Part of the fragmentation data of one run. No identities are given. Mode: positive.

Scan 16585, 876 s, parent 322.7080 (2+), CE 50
70.065 (rel. int. 307)
72.008 (rel. int. 141)
84.081 (rel. int. 1000)
86.097 (rel. int. 247)
175.120 (rel. int. 174)
228.419 (rel. int. 353)
516.321 (rel. int. 175)
555.164 (rel. int. 150)

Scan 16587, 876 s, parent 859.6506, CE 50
228.406 (rel. int. 1000)
756.661 (rel. int. 261)

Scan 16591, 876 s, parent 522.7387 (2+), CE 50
139.517 (rel. int. 224)
228.331 (rel. int. 233)
228.388 (rel. int. 462)
228.432 (rel. int. 1000)
228.493 (rel. int. 324)

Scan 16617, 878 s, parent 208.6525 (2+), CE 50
70.065 (rel. int. 1000)
84.044 (rel. int. 128)
84.081 (rel. int. 823)
86.096 (rel. int. 156)
112.087 (rel. int. 160)
129.103 (rel. int. 97)
130.086 (rel. int. 142)
157.109 (rel. int. 84)
228.408 (rel. int. 303)
242.197 (rel. int. 109)

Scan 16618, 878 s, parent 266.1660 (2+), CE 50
69.070 (rel. int. 122)
70.065 (rel. int. 590)
84.081 (rel. int. 1000)
86.097 (rel. int. 100)
110.071 (rel. int. 177)
112.087 (rel. int. 139)
129.102 (rel. int. 132)
130.086 (rel. int. 136)
228.418 (rel. int. 339)
242.198 (rel. int. 108)

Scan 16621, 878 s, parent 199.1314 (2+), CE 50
70.029 (rel. int. 121)
70.065 (rel. int. 80)
74.097 (rel. int. 80)
84.081 (rel. int. 1000)
86.097 (rel. int. 218)
110.071 (rel. int. 292)
116.034 (rel. int. 158)
156.076 (rel. int. 266)
228.400 (rel. int. 219)
228.432 (rel. int. 310)

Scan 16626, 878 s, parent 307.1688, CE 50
70.065 (rel. int. 298)
84.081 (rel. int. 855)
110.071 (rel. int. 1000)
137.955 (rel. int. 285)
160.980 (rel. int. 361)

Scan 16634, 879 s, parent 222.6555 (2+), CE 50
60.056 (rel. int. 246)
70.065 (rel. int. 1000)
86.096 (rel. int. 174)
116.071 (rel. int. 79)
175.119 (rel. int. 90)
195.819 (rel. int. 56)
228.417 (rel. int. 404)
288.202 (rel. int. 86)
305.707 (rel. int. 58)
394.952 (rel. int. 56)

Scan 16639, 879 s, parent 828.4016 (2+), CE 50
171.077 (rel. int. 413)
228.417 (rel. int. 1000)
235.337 (rel. int. 111)
300.117 (rel. int. 126)
388.220 (rel. int. 270)
573.392 (rel. int. 105)
789.493 (rel. int. 105)
1240.602 (rel. int. 221)
1268.605 (rel. int. 167)
1326.177 (rel. int. 113)

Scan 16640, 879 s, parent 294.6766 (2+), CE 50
77.833 (rel. int. 108)
84.081 (rel. int. 1000)
86.096 (rel. int. 152)
129.102 (rel. int. 149)
130.087 (rel. int. 156)
136.076 (rel. int. 141)
197.104 (rel. int. 314)
228.417 (rel. int. 525)
386.749 (rel. int. 108)
550.716 (rel. int. 113)

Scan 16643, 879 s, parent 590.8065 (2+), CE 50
192.718 (rel. int. 184)
228.409 (rel. int. 1000)
317.104 (rel. int. 177)
712.347 (rel. int. 221)

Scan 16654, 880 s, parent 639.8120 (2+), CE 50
143.081 (rel. int. 166)
171.076 (rel. int. 299)
228.424 (rel. int. 922)
280.976 (rel. int. 171)
329.158 (rel. int. 189)
390.702 (rel. int. 282)
582.301 (rel. int. 473)
639.810 (rel. int. 1000)
950.471 (rel. int. 467)

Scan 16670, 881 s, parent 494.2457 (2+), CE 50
129.102 (rel. int. 194)
143.082 (rel. int. 97)
145.061 (rel. int. 73)
173.055 (rel. int. 127)
175.118 (rel. int. 80)
228.394 (rel. int. 139)
228.425 (rel. int. 1000)
372.704 (rel. int. 195)
446.237 (rel. int. 103)
744.407 (rel. int. 99)

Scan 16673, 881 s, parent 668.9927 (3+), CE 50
179.843 (rel. int. 64)
228.417 (rel. int. 1000)
442.753 (rel. int. 78)
601.989 (rel. int. 88)
647.664 (rel. int. 167)
648.001 (rel. int. 154)

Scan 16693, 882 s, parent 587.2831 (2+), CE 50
127.150 (rel. int. 83)
228.422 (rel. int. 1000)
260.317 (rel. int. 99)
303.178 (rel. int. 82)
561.119 (rel. int. 94)
593.097 (rel. int. 93)

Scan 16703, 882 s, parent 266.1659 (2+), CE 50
70.065 (rel. int. 573)
84.081 (rel. int. 1000)
86.096 (rel. int. 108)
110.071 (rel. int. 205)
112.087 (rel. int. 135)
129.102 (rel. int. 139)
130.086 (rel. int. 131)
157.109 (rel. int. 102)
225.170 (rel. int. 116)
228.408 (rel. int. 228)

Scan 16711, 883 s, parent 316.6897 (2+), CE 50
70.065 (rel. int. 187)
74.060 (rel. int. 198)
84.081 (rel. int. 1000)
86.096 (rel. int. 147)
129.103 (rel. int. 191)
130.086 (rel. int. 164)
147.113 (rel. int. 128)
228.424 (rel. int. 449)
241.131 (rel. int. 212)
258.158 (rel. int. 106)

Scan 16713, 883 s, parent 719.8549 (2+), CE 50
171.076 (rel. int. 219)
198.087 (rel. int. 140)
216.439 (rel. int. 161)
228.418 (rel. int. 673)
299.989 (rel. int. 124)
357.797 (rel. int. 139)
381.530 (rel. int. 124)
626.291 (rel. int. 285)
634.800 (rel. int. 351)
719.856 (rel. int. 1000)

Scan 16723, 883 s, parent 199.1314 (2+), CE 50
70.029 (rel. int. 146)
70.065 (rel. int. 141)
72.081 (rel. int. 232)
84.081 (rel. int. 1000)
86.096 (rel. int. 690)
110.071 (rel. int. 591)
116.034 (rel. int. 217)
156.077 (rel. int. 252)
228.409 (rel. int. 848)
228.440 (rel. int. 227)

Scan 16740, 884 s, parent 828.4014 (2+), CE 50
168.055 (rel. int. 148)
171.076 (rel. int. 1000)
228.397 (rel. int. 260)
228.428 (rel. int. 947)
300.120 (rel. int. 212)
388.218 (rel. int. 410)
756.380 (rel. int. 152)
828.398 (rel. int. 241)
982.330 (rel. int. 169)
1240.591 (rel. int. 496)

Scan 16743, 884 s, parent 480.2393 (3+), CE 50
156.078 (rel. int. 135)
175.119 (rel. int. 208)
228.403 (rel. int. 1000)
228.436 (rel. int. 580)
251.339 (rel. int. 140)
426.557 (rel. int. 148)
501.246 (rel. int. 264)
578.273 (rel. int. 232)
708.205 (rel. int. 145)

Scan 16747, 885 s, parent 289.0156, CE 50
60.044 (rel. int. 1000)
76.964 (rel. int. 185)
126.005 (rel. int. 161)
146.100 (rel. int. 155)
197.097 (rel. int. 157)

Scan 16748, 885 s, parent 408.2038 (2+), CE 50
91.843 (rel. int. 588)
95.038 (rel. int. 614)
103.845 (rel. int. 588)
111.044 (rel. int. 643)
140.421 (rel. int. 627)
143.159 (rel. int. 564)
151.137 (rel. int. 657)
185.699 (rel. int. 587)
228.406 (rel. int. 1000)
572.245 (rel. int. 715)

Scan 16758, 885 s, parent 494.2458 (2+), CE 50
129.102 (rel. int. 1000)
145.061 (rel. int. 365)
173.056 (rel. int. 752)
175.119 (rel. int. 239)
228.406 (rel. int. 574)
228.435 (rel. int. 364)
331.211 (rel. int. 609)
372.701 (rel. int. 260)
446.237 (rel. int. 651)
744.407 (rel. int. 420)

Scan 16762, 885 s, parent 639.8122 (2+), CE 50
228.407 (rel. int. 704)
290.508 (rel. int. 360)
374.735 (rel. int. 298)
582.307 (rel. int. 310)
639.813 (rel. int. 1000)
683.337 (rel. int. 305)
1183.477 (rel. int. 305)

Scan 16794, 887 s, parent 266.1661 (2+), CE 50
60.056 (rel. int. 69)
70.065 (rel. int. 520)
84.081 (rel. int. 1000)
86.097 (rel. int. 137)
110.071 (rel. int. 344)
112.087 (rel. int. 99)
129.102 (rel. int. 151)
130.086 (rel. int. 102)
228.417 (rel. int. 803)
231.124 (rel. int. 97)

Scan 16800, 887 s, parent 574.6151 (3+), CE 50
159.077 (rel. int. 174)
195.088 (rel. int. 156)
228.417 (rel. int. 1000)
711.865 (rel. int. 191)
836.221 (rel. int. 181)

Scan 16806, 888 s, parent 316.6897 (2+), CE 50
70.065 (rel. int. 222)
74.060 (rel. int. 171)
84.081 (rel. int. 1000)
86.096 (rel. int. 162)
129.102 (rel. int. 196)
130.086 (rel. int. 160)
228.401 (rel. int. 220)
228.433 (rel. int. 257)
241.129 (rel. int. 217)
258.156 (rel. int. 123)

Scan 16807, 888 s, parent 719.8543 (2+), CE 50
171.077 (rel. int. 256)
175.119 (rel. int. 84)
228.406 (rel. int. 160)
541.256 (rel. int. 193)
549.767 (rel. int. 69)
626.298 (rel. int. 118)
634.797 (rel. int. 347)
635.300 (rel. int. 104)
719.857 (rel. int. 1000)
984.448 (rel. int. 168)

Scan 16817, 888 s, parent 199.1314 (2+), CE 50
69.070 (rel. int. 155)
70.065 (rel. int. 105)
84.081 (rel. int. 1000)
86.096 (rel. int. 743)
95.034 (rel. int. 99)
110.071 (rel. int. 440)
116.035 (rel. int. 135)
156.077 (rel. int. 130)
228.418 (rel. int. 940)
249.134 (rel. int. 105)

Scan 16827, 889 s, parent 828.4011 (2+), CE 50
171.077 (rel. int. 412)
218.150 (rel. int. 187)
228.424 (rel. int. 1000)
242.113 (rel. int. 149)
388.219 (rel. int. 421)
828.403 (rel. int. 200)
1240.590 (rel. int. 304)
1241.597 (rel. int. 190)
1268.599 (rel. int. 218)
1339.296 (rel. int. 129)

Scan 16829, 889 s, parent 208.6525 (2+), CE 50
69.069 (rel. int. 89)
70.065 (rel. int. 583)
84.044 (rel. int. 218)
84.081 (rel. int. 1000)
86.096 (rel. int. 186)
112.087 (rel. int. 94)
175.119 (rel. int. 151)
181.098 (rel. int. 129)
228.410 (rel. int. 521)
288.204 (rel. int. 91)

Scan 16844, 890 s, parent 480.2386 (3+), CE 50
171.076 (rel. int. 503)
175.118 (rel. int. 210)
200.176 (rel. int. 197)
501.245 (rel. int. 1000)
501.744 (rel. int. 325)
549.766 (rel. int. 294)
578.275 (rel. int. 546)
634.806 (rel. int. 547)

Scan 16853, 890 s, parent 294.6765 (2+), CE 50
70.065 (rel. int. 119)
84.081 (rel. int. 1000)
86.096 (rel. int. 275)
115.086 (rel. int. 105)
129.102 (rel. int. 156)
130.086 (rel. int. 192)
138.066 (rel. int. 102)
197.104 (rel. int. 276)
214.130 (rel. int. 162)
228.428 (rel. int. 173)

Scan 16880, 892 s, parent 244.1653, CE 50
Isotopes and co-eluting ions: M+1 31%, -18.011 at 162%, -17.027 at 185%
60.056 (rel. int. 70)
61.021 (rel. int. 53)
70.065 (rel. int. 1000)
84.081 (rel. int. 434)
86.096 (rel. int. 62)
130.086 (rel. int. 82)
159.041 (rel. int. 55)

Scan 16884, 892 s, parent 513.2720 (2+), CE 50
115.087 (rel. int. 49)
129.102 (rel. int. 236)
141.180 (rel. int. 45)
228.417 (rel. int. 1000)
301.184 (rel. int. 50)
597.340 (rel. int. 60)
769.391 (rel. int. 54)
927.758 (rel. int. 48)
936.053 (rel. int. 51)

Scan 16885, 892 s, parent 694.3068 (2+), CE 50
225.721 (rel. int. 163)
228.407 (rel. int. 1000)
228.438 (rel. int. 398)
577.540 (rel. int. 205)
1330.453 (rel. int. 208)

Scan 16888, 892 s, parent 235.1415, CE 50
56.049 (rel. int. 42)
84.081 (rel. int. 1000)
85.084 (rel. int. 996)
110.071 (rel. int. 46)
130.106 (rel. int. 48)

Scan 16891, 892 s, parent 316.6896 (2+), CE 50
70.065 (rel. int. 267)
72.081 (rel. int. 147)
74.060 (rel. int. 177)
84.081 (rel. int. 1000)
86.096 (rel. int. 193)
130.086 (rel. int. 213)
228.403 (rel. int. 648)
228.436 (rel. int. 413)
241.128 (rel. int. 226)
258.156 (rel. int. 143)

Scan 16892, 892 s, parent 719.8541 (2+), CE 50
171.077 (rel. int. 194)
175.119 (rel. int. 69)
228.427 (rel. int. 285)
367.474 (rel. int. 53)
541.257 (rel. int. 187)
626.289 (rel. int. 125)
634.802 (rel. int. 223)
719.854 (rel. int. 1000)
984.446 (rel. int. 62)
1138.528 (rel. int. 62)

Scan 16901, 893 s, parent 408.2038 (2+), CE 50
228.401 (rel. int. 1000)
228.434 (rel. int. 872)
444.187 (rel. int. 255)
572.243 (rel. int. 202)

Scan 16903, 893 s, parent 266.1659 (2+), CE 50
70.065 (rel. int. 275)
72.081 (rel. int. 123)
84.081 (rel. int. 897)
103.924 (rel. int. 103)
110.071 (rel. int. 525)
114.607 (rel. int. 184)
129.102 (rel. int. 119)
228.418 (rel. int. 1000)
249.136 (rel. int. 123)
302.245 (rel. int. 95)

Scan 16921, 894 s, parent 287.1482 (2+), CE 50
70.065 (rel. int. 183)
74.060 (rel. int. 133)
84.081 (rel. int. 75)
88.039 (rel. int. 47)
110.071 (rel. int. 174)
116.034 (rel. int. 52)
120.081 (rel. int. 107)
145.061 (rel. int. 58)
185.104 (rel. int. 96)
228.417 (rel. int. 1000)

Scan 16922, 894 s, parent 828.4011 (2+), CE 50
171.076 (rel. int. 429)
228.425 (rel. int. 1000)
286.398 (rel. int. 225)
300.120 (rel. int. 220)
388.220 (rel. int. 290)
1135.897 (rel. int. 244)

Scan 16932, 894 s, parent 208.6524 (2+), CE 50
69.070 (rel. int. 85)
70.065 (rel. int. 694)
84.045 (rel. int. 168)
84.081 (rel. int. 1000)
86.097 (rel. int. 203)
175.119 (rel. int. 155)
180.824 (rel. int. 60)
181.098 (rel. int. 111)
228.411 (rel. int. 674)
288.203 (rel. int. 94)

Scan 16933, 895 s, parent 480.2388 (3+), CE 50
156.155 (rel. int. 420)
171.076 (rel. int. 776)
196.611 (rel. int. 431)
200.396 (rel. int. 428)
214.757 (rel. int. 473)
228.407 (rel. int. 867)
228.431 (rel. int. 527)
397.006 (rel. int. 408)
501.244 (rel. int. 1000)
981.621 (rel. int. 408)

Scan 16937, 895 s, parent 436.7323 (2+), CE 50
101.070 (rel. int. 164)
129.102 (rel. int. 965)
143.082 (rel. int. 197)
175.119 (rel. int. 330)
228.409 (rel. int. 1000)
331.209 (rel. int. 413)
372.703 (rel. int. 273)
446.236 (rel. int. 310)
481.307 (rel. int. 160)

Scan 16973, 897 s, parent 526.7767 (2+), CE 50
110.072 (rel. int. 324)
127.086 (rel. int. 152)
148.563 (rel. int. 141)
197.420 (rel. int. 127)
223.190 (rel. int. 139)
228.424 (rel. int. 1000)
526.781 (rel. int. 163)
704.524 (rel. int. 135)
748.732 (rel. int. 149)

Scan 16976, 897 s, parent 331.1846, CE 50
70.065 (rel. int. 828)
82.065 (rel. int. 1000)
84.081 (rel. int. 453)
86.097 (rel. int. 767)
94.027 (rel. int. 546)
167.115 (rel. int. 475)
227.944 (rel. int. 488)
300.734 (rel. int. 504)
316.293 (rel. int. 497)

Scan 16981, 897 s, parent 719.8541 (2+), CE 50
171.077 (rel. int. 192)
228.406 (rel. int. 217)
228.436 (rel. int. 181)
242.398 (rel. int. 96)
274.514 (rel. int. 92)
634.800 (rel. int. 189)
719.852 (rel. int. 1000)
1032.346 (rel. int. 118)

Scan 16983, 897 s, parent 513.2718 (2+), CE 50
122.988 (rel. int. 113)
127.086 (rel. int. 113)
129.102 (rel. int. 589)
133.479 (rel. int. 120)
160.064 (rel. int. 116)
228.423 (rel. int. 1000)
273.925 (rel. int. 116)
493.055 (rel. int. 114)
769.385 (rel. int. 139)
865.633 (rel. int. 114)

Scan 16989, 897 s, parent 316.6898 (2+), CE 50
78.748 (rel. int. 116)
84.081 (rel. int. 541)
86.096 (rel. int. 135)
129.102 (rel. int. 152)
175.118 (rel. int. 131)
228.399 (rel. int. 626)
228.431 (rel. int. 1000)
473.891 (rel. int. 138)
566.971 (rel. int. 135)

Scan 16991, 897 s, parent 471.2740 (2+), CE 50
110.071 (rel. int. 390)
129.102 (rel. int. 176)
228.418 (rel. int. 1000)
341.506 (rel. int. 150)
566.869 (rel. int. 145)
673.871 (rel. int. 144)

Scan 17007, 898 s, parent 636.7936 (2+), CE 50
143.082 (rel. int. 181)
171.076 (rel. int. 109)
228.395 (rel. int. 194)
228.426 (rel. int. 1000)
435.124 (rel. int. 89)
594.094 (rel. int. 93)
784.528 (rel. int. 108)

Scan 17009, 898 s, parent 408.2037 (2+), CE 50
129.101 (rel. int. 93)
228.396 (rel. int. 281)
228.428 (rel. int. 1000)
267.263 (rel. int. 82)
287.030 (rel. int. 87)
401.083 (rel. int. 80)
612.735 (rel. int. 90)

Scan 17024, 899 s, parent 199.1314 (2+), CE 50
69.070 (rel. int. 204)
72.081 (rel. int. 140)
84.081 (rel. int. 533)
86.096 (rel. int. 1000)
110.071 (rel. int. 747)
156.076 (rel. int. 444)
156.891 (rel. int. 91)
204.199 (rel. int. 94)
228.399 (rel. int. 193)
228.430 (rel. int. 300)

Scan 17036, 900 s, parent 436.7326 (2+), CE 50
101.071 (rel. int. 306)
129.102 (rel. int. 1000)
158.093 (rel. int. 226)
175.119 (rel. int. 316)
228.428 (rel. int. 770)
331.207 (rel. int. 361)
372.705 (rel. int. 413)
446.236 (rel. int. 459)
502.852 (rel. int. 179)
631.351 (rel. int. 304)

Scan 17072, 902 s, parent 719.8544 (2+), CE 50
228.425 (rel. int. 1000)
432.524 (rel. int. 133)
719.854 (rel. int. 435)
1061.915 (rel. int. 165)

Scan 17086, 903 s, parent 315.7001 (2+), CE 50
70.065 (rel. int. 133)
72.081 (rel. int. 297)
84.081 (rel. int. 1000)
129.103 (rel. int. 76)
142.097 (rel. int. 65)
175.120 (rel. int. 109)
228.410 (rel. int. 197)
371.972 (rel. int. 62)
373.449 (rel. int. 63)
502.295 (rel. int. 127)

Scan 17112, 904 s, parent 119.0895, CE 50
45.633 (rel. int. 172)
46.341 (rel. int. 158)
47.333 (rel. int. 179)
56.057 (rel. int. 203)
63.295 (rel. int. 182)
72.081 (rel. int. 429)
73.084 (rel. int. 1000)
82.738 (rel. int. 148)

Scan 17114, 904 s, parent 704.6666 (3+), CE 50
187.032 (rel. int. 176)
228.418 (rel. int. 1000)
287.872 (rel. int. 169)
683.669 (rel. int. 373)
1336.964 (rel. int. 185)
1584.883 (rel. int. 204)

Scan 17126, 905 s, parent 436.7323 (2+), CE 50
101.071 (rel. int. 256)
129.102 (rel. int. 669)
143.082 (rel. int. 241)
228.407 (rel. int. 1000)
228.439 (rel. int. 424)
331.207 (rel. int. 315)
372.706 (rel. int. 375)
446.237 (rel. int. 460)
631.357 (rel. int. 330)
821.679 (rel. int. 234)

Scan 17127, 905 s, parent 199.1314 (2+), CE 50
69.070 (rel. int. 286)
70.065 (rel. int. 191)
72.081 (rel. int. 272)
74.097 (rel. int. 177)
84.081 (rel. int. 469)
86.096 (rel. int. 864)
86.990 (rel. int. 168)
110.071 (rel. int. 368)
156.076 (rel. int. 420)
228.417 (rel. int. 1000)

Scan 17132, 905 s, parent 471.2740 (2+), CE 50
110.071 (rel. int. 849)
129.102 (rel. int. 335)
173.129 (rel. int. 295)
228.403 (rel. int. 1000)
228.435 (rel. int. 694)
342.791 (rel. int. 276)
446.491 (rel. int. 331)
495.241 (rel. int. 303)
643.883 (rel. int. 292)
650.364 (rel. int. 301)

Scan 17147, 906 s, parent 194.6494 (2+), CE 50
54.992 (rel. int. 62)
70.065 (rel. int. 77)
84.081 (rel. int. 734)
86.096 (rel. int. 153)
95.060 (rel. int. 69)
130.087 (rel. int. 73)
147.112 (rel. int. 74)
228.406 (rel. int. 1000)
228.439 (rel. int. 330)
333.654 (rel. int. 62)

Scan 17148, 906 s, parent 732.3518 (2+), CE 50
166.223 (rel. int. 53)
171.077 (rel. int. 69)
191.083 (rel. int. 61)
206.599 (rel. int. 57)
228.418 (rel. int. 1000)
364.953 (rel. int. 63)
582.301 (rel. int. 73)
732.359 (rel. int. 117)
1379.045 (rel. int. 66)

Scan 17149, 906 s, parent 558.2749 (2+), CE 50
118.768 (rel. int. 140)
129.102 (rel. int. 190)
209.097 (rel. int. 136)
228.402 (rel. int. 1000)
228.434 (rel. int. 841)
362.295 (rel. int. 138)

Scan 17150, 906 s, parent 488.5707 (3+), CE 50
162.319 (rel. int. 66)
171.076 (rel. int. 68)
228.417 (rel. int. 1000)
363.991 (rel. int. 78)
521.388 (rel. int. 84)
639.810 (rel. int. 91)

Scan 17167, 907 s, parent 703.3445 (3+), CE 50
226.767 (rel. int. 115)
228.402 (rel. int. 1000)
228.434 (rel. int. 841)
301.795 (rel. int. 115)
324.512 (rel. int. 114)
703.340 (rel. int. 207)
1426.989 (rel. int. 113)
1646.170 (rel. int. 116)

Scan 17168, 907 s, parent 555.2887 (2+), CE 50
120.525 (rel. int. 94)
190.594 (rel. int. 108)
197.104 (rel. int. 114)
228.396 (rel. int. 267)
228.427 (rel. int. 1000)
236.257 (rel. int. 116)
246.908 (rel. int. 105)
555.292 (rel. int. 118)
571.325 (rel. int. 116)
679.554 (rel. int. 97)

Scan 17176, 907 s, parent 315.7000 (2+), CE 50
70.065 (rel. int. 83)
70.120 (rel. int. 53)
72.081 (rel. int. 308)
84.081 (rel. int. 1000)
129.103 (rel. int. 144)
175.119 (rel. int. 100)
228.410 (rel. int. 153)
257.162 (rel. int. 53)
500.592 (rel. int. 56)
502.297 (rel. int. 73)

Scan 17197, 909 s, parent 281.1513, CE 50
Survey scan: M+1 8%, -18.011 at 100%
72.081 (rel. int. 353)
84.081 (rel. int. 490)
115.048 (rel. int. 327)
122.081 (rel. int. 356)
134.081 (rel. int. 1000)
136.076 (rel. int. 345)
208.006 (rel. int. 264)

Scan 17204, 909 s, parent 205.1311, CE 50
84.081 (rel. int. 779)
85.084 (rel. int. 1000)
130.106 (rel. int. 51)
188.111 (rel. int. 104)

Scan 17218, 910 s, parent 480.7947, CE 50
70.065 (rel. int. 809)
74.060 (rel. int. 398)
84.081 (rel. int. 1000)
86.097 (rel. int. 467)
255.069 (rel. int. 425)

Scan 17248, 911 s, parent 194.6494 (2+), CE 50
70.065 (rel. int. 74)
84.081 (rel. int. 1000)
86.096 (rel. int. 396)
129.103 (rel. int. 118)
130.086 (rel. int. 54)
228.401 (rel. int. 83)
228.434 (rel. int. 86)

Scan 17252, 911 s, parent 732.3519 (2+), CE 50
171.077 (rel. int. 231)
175.120 (rel. int. 129)
228.417 (rel. int. 626)
300.345 (rel. int. 99)
338.832 (rel. int. 118)
468.205 (rel. int. 118)
582.302 (rel. int. 378)
732.359 (rel. int. 1000)
950.461 (rel. int. 162)
1102.728 (rel. int. 122)

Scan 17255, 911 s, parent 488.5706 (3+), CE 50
228.427 (rel. int. 1000)
316.786 (rel. int. 159)
465.669 (rel. int. 159)
640.313 (rel. int. 204)

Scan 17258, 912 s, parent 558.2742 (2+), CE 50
129.102 (rel. int. 546)
173.055 (rel. int. 244)
175.118 (rel. int. 195)
191.955 (rel. int. 206)
228.406 (rel. int. 1000)
228.455 (rel. int. 352)
228.517 (rel. int. 217)
331.210 (rel. int. 274)
446.233 (rel. int. 293)
744.407 (rel. int. 252)

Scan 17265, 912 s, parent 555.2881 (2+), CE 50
127.087 (rel. int. 155)
130.086 (rel. int. 114)
228.418 (rel. int. 1000)
301.190 (rel. int. 106)
493.505 (rel. int. 84)
555.282 (rel. int. 136)
641.299 (rel. int. 131)
781.383 (rel. int. 189)
809.390 (rel. int. 110)

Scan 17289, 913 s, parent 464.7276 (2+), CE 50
131.117 (rel. int. 591)
133.055 (rel. int. 493)
146.048 (rel. int. 434)
228.430 (rel. int. 1000)
247.139 (rel. int. 521)
253.841 (rel. int. 482)
457.288 (rel. int. 521)
630.062 (rel. int. 620)
882.662 (rel. int. 477)

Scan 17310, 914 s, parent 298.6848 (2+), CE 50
70.065 (rel. int. 1000)
74.588 (rel. int. 140)
89.955 (rel. int. 165)
119.643 (rel. int. 136)
152.296 (rel. int. 142)
228.417 (rel. int. 560)
280.638 (rel. int. 175)

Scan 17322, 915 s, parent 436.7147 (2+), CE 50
109.150 (rel. int. 167)
190.666 (rel. int. 171)
224.065 (rel. int. 164)
228.408 (rel. int. 1000)
231.195 (rel. int. 146)
247.271 (rel. int. 177)
661.493 (rel. int. 176)

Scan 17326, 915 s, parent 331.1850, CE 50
56.049 (rel. int. 505)
70.065 (rel. int. 575)
82.065 (rel. int. 1000)
84.081 (rel. int. 782)
128.071 (rel. int. 707)
210.836 (rel. int. 457)
216.149 (rel. int. 414)

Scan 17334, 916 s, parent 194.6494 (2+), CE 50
56.049 (rel. int. 57)
70.065 (rel. int. 74)
84.081 (rel. int. 1000)
85.065 (rel. int. 44)
86.096 (rel. int. 570)
129.103 (rel. int. 132)
130.086 (rel. int. 79)
147.113 (rel. int. 61)
228.415 (rel. int. 158)
236.013 (rel. int. 40)

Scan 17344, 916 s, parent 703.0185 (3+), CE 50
228.363 (rel. int. 157)
228.417 (rel. int. 1000)
228.487 (rel. int. 154)
542.254 (rel. int. 146)
568.915 (rel. int. 142)
703.018 (rel. int. 243)
753.719 (rel. int. 154)
986.057 (rel. int. 174)
1202.545 (rel. int. 181)
1361.522 (rel. int. 157)

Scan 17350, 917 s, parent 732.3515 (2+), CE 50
171.077 (rel. int. 167)
211.107 (rel. int. 122)
228.424 (rel. int. 751)
312.136 (rel. int. 118)
421.915 (rel. int. 110)
582.301 (rel. int. 390)
582.806 (rel. int. 157)
732.356 (rel. int. 1000)
950.485 (rel. int. 201)

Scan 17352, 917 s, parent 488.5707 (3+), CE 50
152.033 (rel. int. 173)
193.263 (rel. int. 164)
224.650 (rel. int. 140)
228.394 (rel. int. 348)
228.424 (rel. int. 1000)
639.819 (rel. int. 280)

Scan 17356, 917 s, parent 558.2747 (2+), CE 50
129.102 (rel. int. 318)
150.763 (rel. int. 234)
152.513 (rel. int. 255)
228.401 (rel. int. 787)
228.433 (rel. int. 1000)
320.182 (rel. int. 249)
331.208 (rel. int. 255)
1089.691 (rel. int. 249)

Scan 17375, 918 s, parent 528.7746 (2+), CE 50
127.087 (rel. int. 275)
129.102 (rel. int. 411)
187.108 (rel. int. 219)
213.732 (rel. int. 219)
228.399 (rel. int. 482)
228.429 (rel. int. 1000)
259.888 (rel. int. 229)
390.387 (rel. int. 209)
614.175 (rel. int. 217)
662.729 (rel. int. 231)

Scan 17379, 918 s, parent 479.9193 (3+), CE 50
228.401 (rel. int. 1000)
228.433 (rel. int. 998)
1236.747 (rel. int. 173)

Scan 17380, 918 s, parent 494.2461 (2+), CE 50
129.102 (rel. int. 512)
143.081 (rel. int. 215)
149.849 (rel. int. 206)
207.745 (rel. int. 191)
228.416 (rel. int. 1000)
272.543 (rel. int. 205)
336.382 (rel. int. 211)
441.034 (rel. int. 205)
617.337 (rel. int. 253)
730.376 (rel. int. 453)

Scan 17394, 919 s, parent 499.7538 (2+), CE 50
127.087 (rel. int. 560)
128.071 (rel. int. 304)
129.103 (rel. int. 234)
141.792 (rel. int. 221)
228.428 (rel. int. 1000)
304.648 (rel. int. 235)
348.119 (rel. int. 243)
483.236 (rel. int. 265)
645.326 (rel. int. 353)
965.828 (rel. int. 229)

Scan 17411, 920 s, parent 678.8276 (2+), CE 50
187.108 (rel. int. 326)
228.396 (rel. int. 298)
228.427 (rel. int. 1000)
305.586 (rel. int. 122)

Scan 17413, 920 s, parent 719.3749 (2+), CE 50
228.401 (rel. int. 974)
228.433 (rel. int. 1000)
403.279 (rel. int. 296)
448.897 (rel. int. 317)
590.853 (rel. int. 309)
924.206 (rel. int. 316)
1254.270 (rel. int. 374)

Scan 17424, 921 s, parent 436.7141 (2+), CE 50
93.895 (rel. int. 172)
95.199 (rel. int. 174)
112.087 (rel. int. 172)
134.881 (rel. int. 191)
228.418 (rel. int. 1000)
501.207 (rel. int. 229)
556.576 (rel. int. 177)
565.607 (rel. int. 161)
629.270 (rel. int. 227)
810.537 (rel. int. 176)

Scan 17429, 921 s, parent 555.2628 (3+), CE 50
228.398 (rel. int. 301)
228.428 (rel. int. 1000)
268.058 (rel. int. 225)
378.337 (rel. int. 222)
605.781 (rel. int. 256)
978.746 (rel. int. 219)
1475.984 (rel. int. 224)
1523.650 (rel. int. 222)

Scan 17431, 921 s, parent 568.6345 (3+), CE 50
216.141 (rel. int. 156)
228.418 (rel. int. 1000)
228.481 (rel. int. 208)
1592.901 (rel. int. 200)

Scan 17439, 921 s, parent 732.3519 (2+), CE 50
171.076 (rel. int. 181)
175.119 (rel. int. 227)
228.412 (rel. int. 875)
500.775 (rel. int. 167)
582.299 (rel. int. 431)
582.804 (rel. int. 162)
639.816 (rel. int. 243)
732.349 (rel. int. 1000)
950.475 (rel. int. 156)
1087.358 (rel. int. 164)

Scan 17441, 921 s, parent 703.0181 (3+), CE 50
155.082 (rel. int. 120)
171.077 (rel. int. 128)
189.266 (rel. int. 134)
228.395 (rel. int. 289)
228.426 (rel. int. 1000)
230.502 (rel. int. 128)
551.275 (rel. int. 116)
703.019 (rel. int. 722)
1466.555 (rel. int. 133)
1722.783 (rel. int. 146)

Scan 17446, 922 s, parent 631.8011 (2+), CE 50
159.076 (rel. int. 221)
228.406 (rel. int. 1000)
228.437 (rel. int. 287)
520.287 (rel. int. 188)
950.726 (rel. int. 210)

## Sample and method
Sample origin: Escherichia coli
MS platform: Thermo Orbitrap Exploris 240
Sample: dose: 4x MIC; time: 2 h; strain: clinical isolate; material: culture supernatant
Study: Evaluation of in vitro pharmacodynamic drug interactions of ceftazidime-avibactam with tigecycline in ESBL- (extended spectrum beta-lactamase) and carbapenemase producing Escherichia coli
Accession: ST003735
